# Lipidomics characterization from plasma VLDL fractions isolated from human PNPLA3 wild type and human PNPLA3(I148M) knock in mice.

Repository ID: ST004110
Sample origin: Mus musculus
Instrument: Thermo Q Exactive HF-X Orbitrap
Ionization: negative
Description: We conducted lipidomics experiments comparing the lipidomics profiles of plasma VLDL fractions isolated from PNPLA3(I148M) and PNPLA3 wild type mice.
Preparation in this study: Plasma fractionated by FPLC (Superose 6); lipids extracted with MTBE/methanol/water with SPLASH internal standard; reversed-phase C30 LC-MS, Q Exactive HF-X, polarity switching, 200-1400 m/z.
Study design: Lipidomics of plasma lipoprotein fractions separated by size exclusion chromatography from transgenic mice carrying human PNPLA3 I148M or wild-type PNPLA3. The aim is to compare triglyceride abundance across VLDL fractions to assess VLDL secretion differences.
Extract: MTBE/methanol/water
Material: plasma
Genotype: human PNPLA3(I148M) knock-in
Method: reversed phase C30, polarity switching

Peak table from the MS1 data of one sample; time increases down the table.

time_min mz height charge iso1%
25.39 259.1050 1.3e5 - -
25.39 386.1796 1.2e5 - -
25.39 261.9142 1.1e5 - -
25.39 473.2122 1.1e5 - -
25.39 398.1797 9.5e4 - -
25.39 383.1684 9.1e4 - -
25.39 236.1140 7.8e4 - -
25.39 384.1642 7.5e4 - -
25.39 493.8196 7.4e4 - -
25.39 330.1428 6.9e4 - -
25.41 232.9315 1.8e5 - -
25.41 429.1723 1.4e5 - -
25.41 276.9735 1.1e5 - -
25.41 439.2066 9.1e4 - -
25.41 349.8752 7.2e4 - -
25.42 236.9299 2.0e5 - -
25.42 557.8340 1.4e5 - -
25.42 245.0890 7.4e4 - -
25.44 500.7853 2.0e5 - -
25.44 250.9810 1.5e5 - -
25.44 208.0726 8.8e4 - -
25.44 217.8653 6.9e4 - -
25.44 201.1348 4.9e4 - -
25.45 239.9496 1.2e5 - -
25.45 247.9833 1.2e5 - -
25.45 227.8942 1.1e5 - -
25.45 229.9373 1.0e5 - -
25.45 246.9601 6.6e4 - -
25.45 301.5229 5.0e4 - -
25.46 249.0018 1.5e5 - -
25.46 303.8869 1.0e5 - -
25.46 301.8890 9.4e4 - -
25.46 288.1402 7.0e4 - -
25.46 224.8799 5.4e4 - -
25.48 212.9106 1.8e5 - -
25.49 221.8787 6.5e4 - -
25.49 250.1603 5.6e4 - -
25.49 249.1190 5.4e4 - -
25.51 259.9360 1.3e5 - -
25.52 235.9192 5.0e4 - -
25.55 356.9242 6.5e4 - -
25.57 248.9053 2.0e5 - -
25.60 222.8781 1.9e5 - -
25.60 469.7815 1.8e5 - -
25.60 220.8775 1.1e5 - -
25.60 219.8784 9.3e4 - -
25.60 209.9265 9.0e4 - -
25.60 216.8794 8.0e4 - -
25.60 218.8778 7.2e4 - -
25.66 224.9184 6.7e4 - -
25.67 440.8894 1.2e5 - -
25.69 476.8608 4.8e4 - -
25.70 209.9264 9.5e4 - -
25.70 226.9177 5.4e4 - -
25.73 203.0599 1.3e5 - -
25.73 390.8715 1.0e5 - -
25.75 273.0341 5.4e4 - -
25.78 570.8473 9.1e4 - -
25.81 233.1256 1.0e5 - -
25.84 372.9018 2.0e5 - -
25.84 502.8601 8.9e4 - -
25.84 508.8765 6.8e4 - -
25.86 434.8723 1.2e5 - -
25.86 544.8483 5.2e4 - -
25.90 390.8715 1.8e5 - -
25.90 250.9812 1.7e5 - -
25.90 273.0342 1.7e5 - -
25.90 299.9194 1.7e5 - -
25.90 229.9372 1.5e5 - -
25.90 319.8898 1.4e5 - -
25.90 365.8846 1.4e5 - -
25.90 285.9089 1.3e5 - -
25.90 247.9831 1.2e5 - -
25.90 322.8869 9.8e4 - -
25.90 324.8824 7.4e4 - -
25.90 248.7303 4.8e4 - -
25.92 387.8775 4.9e4 - -
25.95 257.9190 8.5e4 - -
25.99 248.8951 4.9e4 - -
26.04 248.9443 9.5e4 - -
26.05 365.8844 1.8e5 - -
26.05 250.9813 1.6e5 - -
26.05 247.9833 1.2e5 - -
26.05 229.9373 1.0e5 - -
26.05 299.9194 9.9e4 - -
26.05 347.8758 7.3e4 - -
26.05 371.9015 6.5e4 - -
26.10 202.9180 1.5e5 - -
26.11 248.9051 1.7e5 - -
26.14 200.9191 1.7e5 - -
26.25 272.8990 7.5e4 - -
26.29 249.0492 1.6e5 - -
26.34 266.9103 5.0e4 - -
26.49 248.9043 1.7e5 - -
26.49 224.9225 7.2e4 - -
26.54 248.8985 1.7e5 - -
26.75 248.9044 1.5e5 - -
26.90 248.9406 9.0e4 - -
26.90 224.9188 5.3e4 - -
26.92 249.0420 1.6e5 - -
26.96 246.8526 1.1e5 - -
26.96 469.7812 1.1e5 - -
26.98 250.8473 7.4e4 - -
26.98 273.0342 5.7e4 - -
26.98 258.8781 5.5e4 - -
26.98 214.8791 5.4e4 - -
26.98 210.8974 5.1e4 - -
26.98 326.8657 4.8e4 - -
26.99 250.9808 7.8e4 - -
26.99 256.8811 6.2e4 - -
27.01 299.9193 2.0e5 - -
27.01 236.9299 1.8e5 - -
27.01 303.9141 1.5e5 - -
27.01 348.8591 1.1e5 - -
27.01 209.9265 1.0e5 - -
27.01 261.1206 1.0e5 - -
27.01 237.9306 7.2e4 - -
27.01 365.8849 6.6e4 - -
27.01 272.0506 5.8e4 - -
27.01 371.9013 5.6e4 - -
27.01 316.0959 5.1e4 - -
27.03 248.9444 7.4e4 - -
27.06 224.9234 7.0e4 - -
27.16 215.8683 6.5e4 - -
27.18 249.0023 8.7e4 - -
27.18 335.8917 5.0e4 - -
27.22 372.9015 5.2e4 - -
27.27 249.0063 9.7e4 - -
27.32 328.9041 7.3e4 - -
27.38 248.9440 1.1e5 - -
27.51 248.9971 9.0e4 - -
27.57 224.9199 6.8e4 - -
27.62 225.8971 8.7e4 - -
27.62 232.9319 6.2e4 - -
27.67 248.9055 1.6e5 - -
27.70 224.9227 7.5e4 - -
27.71 267.9193 4.9e4 - -
27.74 390.8731 6.6e4 - -
27.76 215.8683 1.7e5 - -
27.76 303.9138 7.6e4 - -
27.76 209.9263 6.3e4 - -
27.77 229.9976 4.9e4 - -
27.82 244.0552 5.1e4 - -
27.85 446.9062 5.6e4 - -
27.91 224.9239 6.8e4 - -
27.91 322.8869 5.4e4 - -
27.97 239.9029 7.7e4 - -
28.00 248.7298 5.1e4 - -
28.01 248.9059 1.6e5 - -
28.04 205.8393 1.8e5 - -
28.04 207.8365 1.6e5 - -
28.04 225.8972 1.6e5 - -
28.09 248.8297 5.7e4 - -
28.12 248.9973 1.2e5 - -
28.12 224.9192 7.0e4 - -
28.16 331.9730 5.0e4 - -
28.22 249.9639 5.1e4 - -
28.22 215.8682 5.0e4 - -
28.24 229.9976 5.8e4 - -
28.25 348.8576 6.5e4 - -
28.31 272.8989 4.8e4 - -
28.33 265.0715 5.8e4 - -
28.33 229.0508 4.8e4 - -
28.42 390.8218 5.4e4 - -
28.45 281.0836 5.6e4 - -
28.49 215.8683 1.6e5 - -
28.49 303.9137 9.0e4 - -
28.49 205.8392 8.0e4 - -
28.49 237.9304 6.5e4 - -
28.51 267.9192 6.8e4 - -
28.52 224.9225 9.2e4 - -
28.55 390.8722 8.0e4 - -
28.55 242.1764 6.1e4 - -
28.55 312.0428 5.0e4 - -
28.60 229.0508 5.5e4 - -
28.61 348.8579 6.9e4 - -
28.66 249.1184 4.9e4 - -
28.70 248.7304 5.7e4 - -
28.76 322.8869 6.0e4 - -
28.78 248.9538 2.0e5 - -
28.79 217.8652 9.0e4 - -
28.79 303.9138 7.3e4 - -
28.81 249.9636 6.2e4 - -
28.81 281.0836 5.1e4 - -
28.87 390.8215 5.0e4 - -
28.90 352.8544 2.0e5 - -
28.90 348.8584 1.1e5 - -
28.90 214.8791 5.3e4 - -
